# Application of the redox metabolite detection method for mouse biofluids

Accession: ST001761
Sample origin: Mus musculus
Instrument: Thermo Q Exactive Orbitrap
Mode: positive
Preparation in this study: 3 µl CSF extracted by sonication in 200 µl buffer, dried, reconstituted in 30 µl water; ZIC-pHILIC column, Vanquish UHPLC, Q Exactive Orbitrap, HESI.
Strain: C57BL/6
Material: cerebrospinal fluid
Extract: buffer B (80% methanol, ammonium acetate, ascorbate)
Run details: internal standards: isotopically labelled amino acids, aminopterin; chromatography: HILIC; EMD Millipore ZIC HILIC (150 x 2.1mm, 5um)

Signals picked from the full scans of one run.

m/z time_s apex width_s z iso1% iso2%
139.123 923 1.1e6 30 - - -
114.091 923 5.3e5 21 - - -
74.096 927 8.6e6 23 1 5 -
139.018 927 1.3e5 47 - - -
114.091 941 5.5e5 14 - - -
139.123 942 1.1e6 18 - - -
135.102 942 3.9e5 33 - - -
74.096 956 7.4e6 6 - - -
114.091 957 5.4e5 27 - - -
135.101 957 3.8e5 8 - - -
75.100 967 4.4e5 17 - - -
139.123 968 1.2e6 36 - - -
135.101 968 3.5e5 23 - - -
339.264 968 2.5e5 425 - - -
135.102 988 3.3e5 8 - - -
74.096 991 6.7e6 9 - - -
139.123 994 1.1e6 15 - - -
414.005 995 2.0e5 8 - - -
135.101 1007 3.9e5 9 - - -
75.100 1007 3.5e5 17 - - -
74.096 1015 6.9e6 12 - - -
139.123 1015 1.2e6 39 - - -
141.139 1015 1.2e5 112 - - -
135.102 1016 3.5e5 59 - - -
114.091 1034 5.1e5 14 - - -
114.091 1052 5.2e5 11 - - -
74.096 1054 6.8e6 21 - - -
139.123 1059 1.1e6 68 - - -
74.096 1075 5.9e6 18 - - -
374.903 1075 1.4e5 213 - - -
114.091 1078 5.1e5 30 - - -
135.102 1078 3.5e5 27 - - -
198.001 1083 1.6e5 216 - - -
113.107 1087 6.0e5 216 - - -
114.091 1090 4.9e5 11 - - -
74.096 1102 6.8e6 12 - - -
113.107 1102 5.3e5 23 - - -
114.091 1107 5.3e5 17 - - -
128.953 1110 6.7e5 15 - - -
128.953 1116 7.6e5 6 - - -
135.101 1117 3.8e5 50 - - -
197.017 1120 1.2e5 163 - - -
74.096 1125 5.3e6 15 - - -
128.953 1125 9.3e5 9 - - -
74.096 1131 6.1e6 11 - - -
139.123 1131 1.1e6 45 - - -
143.040 1134 3.0e5 216 - - -
296.925 1134 1.7e5 109 - - -
128.953 1137 1.4e6 12 - - -
202.921 1141 1.9e5 63 - - -
218.949 1141 1.4e5 33 - - -
186.944 1141 1.3e5 48 - - -
128.953 1148 4.1e6 11 - - -
308.885 1148 1.2e5 18 - - -
139.123 1151 1.2e6 9 - - -
114.091 1161 5.3e5 18 - - -
135.101 1169 4.4e5 32 - - -
128.948 1169 2.6e5 14 - - -
114.091 1170 6.1e5 42 - - -
592.828 1170 2.8e5 41 - - -
676.810 1170 2.4e5 41 - - -
698.791 1170 2.4e5 44 - - -
782.774 1170 1.9e5 44 1 15 -
583.810 1170 1.1e5 35 - - -
128.958 1172 2.2e5 18 - - -
128.953 1173 4.1e7 15 - - -
74.096 1173 5.1e6 21 - - -
720.774 1173 2.0e5 47 - - -
316.188 1173 1.5e5 63 1 19 -
446.845 1175 1.5e6 42 1 5 -
530.828 1175 3.7e5 42 - - -
592.802 1175 3.4e5 48 - - -
234.077 1175 3.3e5 56 1 9 8
140.971 1175 2.0e5 77 - - -
804.757 1175 1.9e5 48 - - -
826.738 1175 1.5e5 48 - - -
764.737 1176 2.2e5 47 1 11 -
541.819 1176 1.6e5 50 - - -
742.756 1176 1.3e5 47 - - -
548.865 1176 1.2e5 32 - - -
128.958 1178 3.1e5 15 - - -
128.953 1179 4.2e7 6 1 1 1
341.885 1179 1.2e5 35 - - -
314.902 1181 4.5e5 39 - - -
180.964 1181 1.8e5 75 - - -
208.938 1182 9.7e5 33 - - -
402.882 1182 6.7e5 33 - - -
128.949 1182 4.3e5 21 - - -
128.948 1182 3.3e5 30 - - -
486.864 1182 2.6e5 33 - - -
464.882 1182 2.2e5 35 - - -
157.083 1182 1.4e5 36 - - -
398.884 1182 1.2e5 45 - - -
213.146 1182 1.2e5 35 - - -
632.846 1182 1.2e5 33 - - -
234.917 1184 9.1e6 33 1 2 1
274.910 1184 6.7e6 33 1 2 2
168.946 1184 4.4e6 33 1 1 1
340.881 1184 3.3e6 35 - - -
380.874 1184 2.1e6 35 1 4 2
318.899 1184 9.6e5 33 1 4 -
424.864 1184 6.5e5 35 1 5 4
252.928 1184 5.6e5 35 - - -
658.774 1184 4.3e5 50 1 11 -
636.792 1184 3.5e5 48 - - -
358.892 1184 3.2e5 41 - - -
128.959 1184 3.0e5 15 - - -
570.846 1184 2.3e5 36 1 10 -
212.032 1184 2.1e5 42 - - -
171.099 1184 2.0e5 45 - - -
654.828 1184 1.7e5 38 1 14 -
526.883 1184 1.3e5 33 - - -
738.811 1184 1.1e5 44 - - -
425.287 1184 1.1e5 47 - - -
552.810 1185 9.9e5 42 - - -
486.838 1185 9.8e5 44 - - -
296.917 1185 5.7e5 33 1 5 -
508.846 1185 3.5e5 35 1 8 -
614.810 1185 3.4e5 38 - - -
420.866 1185 2.3e5 36 - - -
354.895 1185 2.0e5 38 - - -
844.774 1185 1.2e5 44 - - -
605.792 1190 1.5e5 48 - - -
698.764 1190 1.4e5 48 - - -
760.792 1190 1.1e5 44 - - -
128.960 1196 1.3e5 18 - - -
74.096 1203 5.2e6 11 - - -
74.096 1208 3.7e6 8 - - -
139.123 1209 9.8e5 18 - - -
144.927 1209 8.1e5 11 - - -
74.096 1211 4.6e6 12 - - -
356.855 1212 1.6e5 17 - - -
396.848 1212 1.5e5 18 - - -
139.123 1214 1.0e6 14 - - -
290.884 1214 2.8e5 18 - - -
250.891 1215 3.1e5 21 - - -
184.920 1218 1.8e5 27 - - -
143.040 1220 2.2e5 33 1 7 -
306.858 1220 1.4e5 35 - - -
144.927 1223 1.3e6 27 1 1 9
135.102 1227 3.3e5 11 - - -
200.894 1229 1.2e5 32 - - -
266.865 1230 2.0e5 35 - - -
160.901 1232 8.6e5 18 - - -
282.839 1232 1.4e5 26 - - -
74.096 1235 4.6e6 8 - - -
139.123 1235 1.0e6 20 - - -
176.875 1240 2.7e5 23 - - -
162.899 1240 1.4e5 30 - - -
73.065 1241 2.1e5 228 - - -
143.040 1244 2.5e5 30 - - -
74.096 1252 4.8e6 17 - - -
